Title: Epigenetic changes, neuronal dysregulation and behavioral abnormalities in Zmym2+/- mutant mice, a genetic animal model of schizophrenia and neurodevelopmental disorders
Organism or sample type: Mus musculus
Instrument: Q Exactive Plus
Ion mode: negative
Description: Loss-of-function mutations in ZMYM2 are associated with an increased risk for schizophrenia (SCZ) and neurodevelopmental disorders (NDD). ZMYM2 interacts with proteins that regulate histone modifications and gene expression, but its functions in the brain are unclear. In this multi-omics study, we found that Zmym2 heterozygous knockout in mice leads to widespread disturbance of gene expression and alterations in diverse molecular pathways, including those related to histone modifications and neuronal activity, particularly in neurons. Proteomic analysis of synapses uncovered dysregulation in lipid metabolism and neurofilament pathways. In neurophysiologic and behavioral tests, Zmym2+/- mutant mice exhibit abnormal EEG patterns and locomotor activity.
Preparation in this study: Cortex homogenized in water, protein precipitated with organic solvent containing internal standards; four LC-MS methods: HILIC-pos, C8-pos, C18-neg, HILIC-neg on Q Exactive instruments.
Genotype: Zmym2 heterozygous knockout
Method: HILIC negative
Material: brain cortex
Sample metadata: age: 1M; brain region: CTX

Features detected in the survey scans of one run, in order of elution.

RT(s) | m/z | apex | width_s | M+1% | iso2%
236 | 83.014 | 2.0e5 | 9 | - | -
236 | 275.032 | 1.2e5 | 3 | - | -
236 | 213.013 | 8.6e5 | 3 | 6 | -
236 | 210.039 | 2.6e5 | 4 | - | -
236 | 150.017 | 1.8e5 | 3 | - | -
236 | 75.009 | 1.2e5 | 5 | - | -
236 | 160.912 | 5.4e5 | 70 | - | -
237 | 103.040 | 4.6e5 | 4 | - | -
237 | 282.071 | 2.3e5 | 3 | - | -
237 | 296.087 | 1.9e5 | 3 | - | -
237 | 263.058 | 1.3e5 | 19 | - | -
237 | 124.999 | 1.4e6 | 2 | - | -
237 | 168.078 | 1.7e5 | 6 | - | -
237 | 338.098 | 1.3e5 | 2 | - | -
237 | 136.937 | 1.1e5 | 2 | - | -
237 | 158.912 | 6.0e5 | 71 | - | -
237 | 169.062 | 3.9e5 | 4 | - | -
237 | 125.072 | 3.3e5 | 5 | - | -
237 | 272.050 | 3.2e5 | 4 | - | -
237 | 122.976 | 2.2e5 | 22 | - | -
237 | 111.009 | 1.7e5 | 9 | - | -
237 | 143.083 | 1.6e5 | 4 | - | -
237 | 302.055 | 1.0e5 | 7 | - | -
238 | 106.981 | 1.7e5 | 5 | - | -
238 | 183.018 | 1.4e5 | 23 | - | -
238 | 85.030 | 9.7e5 | 5 | - | -
238 | 155.010 | 6.3e5 | 33 | - | -
238 | 101.024 | 4.9e5 | 4 | - | -
238 | 152.996 | 3.7e5 | 4 | - | -
238 | 149.046 | 3.4e5 | 5 | - | -
238 | 147.030 | 1.6e5 | 10 | - | -
238 | 216.024 | 1.2e5 | 5 | - | -
238 | 124.999 | 1.4e6 | 2 | - | -
238 | 94.981 | 6.4e5 | 5 | - | -
238 | 76.970 | 7.5e5 | 6 | - | -
238 | 185.013 | 3.9e5 | 4 | - | -
238 | 183.987 | 1.8e5 | 5 | - | -
238 | 213.997 | 1.5e5 | 6 | - | -
239 | 116.035 | 4.3e5 | 5 | - | -
239 | 95.997 | 2.0e5 | 12 | - | -
239 | 102.056 | 1.2e6 | 5 | - | -
239 | 99.009 | 9.5e5 | 5 | - | -
239 | 101.024 | 4.6e5 | 2 | 6 | -
239 | 253.131 | 2.0e5 | 5 | - | -
240 | 119.035 | 1.4e6 | 5 | 4 | -
240 | 217.083 | 1.3e6 | 4 | 11 | -
240 | 411.306 | 4.2e5 | 5 | 28 | -
240 | 130.023 | 3.9e5 | 5 | - | -
240 | 231.024 | 1.8e5 | 4 | - | -
240 | 230.040 | 1.6e5 | 11 | - | -
240 | 76.970 | 7.9e5 | 1 | - | -
240 | 307.115 | 2.6e5 | 7 | - | -
240 | 155.992 | 1.8e5 | 11 | - | -
241 | 124.007 | 1.0e6 | 2 | - | -
241 | 75.009 | 2.5e5 | 3 | - | -
241 | 214.049 | 1.4e6 | 6 | 6 | -
241 | 97.988 | 6.2e5 | 9 | 4 | -
241 | 101.024 | 3.9e5 | 3 | - | -
241 | 365.136 | 2.2e5 | 6 | 25 | -
241 | 134.046 | 1.3e5 | 5 | - | -
241 | 156.952 | 1.0e5 | 17 | - | -
241 | 333.050 | 1.1e6 | 4 | 10 | 5
241 | 154.062 | 6.3e5 | 8 | 7 | -
241 | 99.009 | 5.5e5 | 2 | - | -
241 | 272.087 | 2.2e5 | 7 | - | -
241 | 122.976 | 2.1e5 | 2 | - | -
241 | 155.083 | 1.5e5 | 4 | - | -
241 | 127.051 | 3.3e5 | 2 | - | -
241 | 72.009 | 3.2e5 | 4 | - | -
241 | 199.073 | 3.0e5 | 4 | - | -
242 | 123.992 | 1.3e6 | 10 | - | -
242 | 173.009 | 6.9e5 | 17 | 7 | -
242 | 128.035 | 6.3e5 | 3 | - | -
242 | 161.994 | 1.7e5 | 6 | - | -
242 | 126.020 | 1.0e5 | 4 | - | -
242 | 130.087 | 2.1e5 | 2 | - | -
243 | 231.060 | 1.1e6 | 4 | - | -
243 | 186.039 | 4.5e5 | 7 | 8 | -
243 | 73.030 | 2.7e5 | 2 | - | -
243 | 76.970 | 8.1e5 | 7 | - | -
243 | 127.051 | 2.4e5 | 1 | - | -
243 | 173.057 | 6.5e5 | 5 | 16 | 7
243 | 93.046 | 2.2e5 | 4 | - | -
243 | 280.104 | 1.4e5 | 5 | - | -
244 | 142.999 | 1.7e5 | 16 | - | -
244 | 127.999 | 1.4e5 | 6 | - | -
244 | 189.013 | 5.2e5 | 6 | - | -
244 | 128.035 | 4.5e5 | 3 | - | -
244 | 176.043 | 3.7e5 | 14 | - | -
244 | 334.126 | 2.8e5 | 6 | - | -
244 | 137.036 | 2.4e5 | 5 | - | -
244 | 188.971 | 1.6e5 | 19 | - | -
244 | 146.966 | 8.4e5 | 13 | - | -
244 | 179.056 | 2.1e5 | 7 | - | -
245 | 136.937 | 1.2e5 | 8 | - | -
245 | 321.064 | 1.5e5 | 3 | - | -
245 | 103.004 | 6.6e5 | 2 | - | -
245 | 73.030 | 2.9e5 | 3 | - | -
245 | 132.030 | 1.2e5 | 5 | - | -
246 | 122.976 | 2.4e5 | 10 | - | -
246 | 98.025 | 1.1e5 | 4 | - | -
246 | 173.958 | 8.0e5 | 14 | 17 | -
246 | 124.007 | 6.5e5 | 2 | - | -
246 | 156.944 | 5.0e5 | 18 | - | -
246 | 211.002 | 2.0e5 | 5 | - | -
246 | 94.981 | 6.7e5 | 14 | - | -
246 | 187.973 | 2.2e5 | 18 | - | -
246 | 96.976 | 1.1e5 | 7 | - | -
247 | 130.087 | 2.0e5 | 1 | - | -
247 | 98.025 | 1.5e5 | 1 | - | -
247 | 200.990 | 2.0e5 | 19 | - | -
247 | 136.937 | 1.3e5 | 6 | - | -
247 | 72.993 | 1.2e5 | 3 | - | -
248 | 73.029 | 2.6e5 | 1 | - | -
248 | 239.115 | 1.8e5 | 6 | 16 | -
248 | 149.046 | 1.4e5 | 4 | - | -
248 | 129.019 | 8.2e5 | 2 | - | -
248 | 97.988 | 5.7e5 | 4 | - | -
248 | 117.019 | 4.1e5 | 3 | - | -
249 | 106.981 | 1.2e5 | 3 | - | -
249 | 74.025 | 2.3e5 | 2 | - | -
249 | 123.992 | 1.2e6 | 3 | - | -
249 | 97.988 | 5.4e5 | 3 | - | -
249 | 189.997 | 2.5e5 | 4 | - | -
250 | 230.115 | 1.8e5 | 5 | - | -
250 | 129.019 | 8.9e5 | 2 | - | -
250 | 383.115 | 1.6e5 | 5 | - | -
250 | 73.030 | 3.0e5 | 3 | - | -
251 | 349.040 | 1.2e5 | 3 | - | -
251 | 187.982 | 7.3e5 | 4 | - | -
251 | 101.024 | 3.9e5 | 9 | 7 | -
251 | 98.025 | 1.8e5 | 5 | - | -
251 | 358.947 | 1.2e5 | 9 | - | -
251 | 248.003 | 7.6e5 | 4 | 7 | -
251 | 450.094 | 6.1e5 | 11 | - | -
251 | 452.094 | 3.8e5 | 15 | - | -
251 | 469.101 | 3.5e5 | 12 | 20 | -
251 | 483.117 | 1.7e5 | 9 | 22 | -
251 | 261.029 | 1.1e5 | 3 | - | -
252 | 135.024 | 2.9e5 | 3 | - | -
252 | 76.970 | 7.5e5 | 5 | - | -
252 | 130.088 | 2.7e5 | 14 | - | -
252 | 134.878 | 1.9e5 | 3 | - | -
252 | 73.030 | 3.2e5 | 4 | - | -
252 | 266.088 | 1.6e5 | 5 | - | -
253 | 117.019 | 6.2e5 | 3 | - | -
253 | 97.988 | 5.4e5 | 2 | - | -
253 | 174.041 | 5.0e5 | 5 | - | -
253 | 87.009 | 4.9e5 | 2 | - | -
253 | 321.045 | 3.1e5 | 4 | 18 | -
253 | 453.096 | 1.0e5 | 7 | - | -
254 | 124.999 | 1.3e6 | 4 | - | -
254 | 123.992 | 1.1e6 | 6 | - | -
254 | 71.014 | 8.2e5 | 2 | - | -
254 | 99.009 | 2.5e5 | 7 | - | -
254 | 97.988 | 4.9e5 | 2 | - | -
254 | 72.993 | 3.0e5 | 3 | - | -
255 | 95.997 | 1.9e5 | 14 | - | -
255 | 87.009 | 1.1e6 | 4 | 3 | -
255 | 76.970 | 5.1e5 | 1 | - | -
255 | 380.089 | 1.2e5 | 5 | - | -
255 | 381.085 | 4.6e5 | 5 | 13 | -
255 | 279.053 | 1.5e5 | 2 | - | -
256 | 117.019 | 1.2e6 | 3 | - | -
256 | 72.993 | 4.0e5 | 3 | - | -
256 | 157.012 | 2.7e5 | 6 | - | -
256 | 163.040 | 1.1e5 | 5 | - | -
256 | 181.051 | 8.1e5 | 6 | - | -
256 | 217.033 | 5.9e5 | 5 | 8 | -
257 | 97.988 | 5.1e5 | 6 | - | -
257 | 239.015 | 1.5e5 | 4 | - | -
257 | 73.030 | 2.7e5 | 9 | - | -
257 | 201.997 | 1.9e5 | 7 | - | -
258 | 143.992 | 2.5e5 | 13 | - | -
258 | 135.026 | 6.8e5 | 2 | - | -
258 | 128.010 | 3.1e5 | 4 | - | -
259 | 166.044 | 1.0e5 | 5 | - | -
259 | 124.999 | 1.3e6 | 4 | - | -
259 | 118.993 | 2.3e5 | 51 | - | -
259 | 87.009 | 1.0e6 | 2 | - | -
260 | 155.046 | 5.0e5 | 5 | - | -
260 | 109.041 | 1.5e5 | 6 | - | -
260 | 169.012 | 1.4e5 | 4 | - | -
260 | 390.102 | 1.2e5 | 8 | - | -
260 | 99.006 | 3.0e5 | 11 | - | -
260 | 188.971 | 2.1e5 | 10 | - | -
260 | 156.952 | 1.5e5 | 9 | - | -
260 | 392.073 | 1.3e5 | 11 | - | -
260 | 119.035 | 1.3e5 | 5 | - | -
260 | 208.069 | 1.1e5 | 12 | - | -
260 | 290.089 | 1.1e5 | 6 | - | -
261 | 170.046 | 3.0e5 | 10 | - | -
261 | 419.064 | 2.0e5 | 13 | - | -
261 | 111.020 | 4.9e5 | 4 | - | -
261 | 234.922 | 1.3e5 | 10 | - | -
262 | 123.992 | 1.2e6 | 4 | - | -
262 | 76.970 | 7.4e5 | 7 | - | -
262 | 142.999 | 2.8e5 | 3 | - | -
262 | 208.073 | 1.7e5 | 11 | - | -
262 | 103.004 | 8.0e5 | 9 | - | -
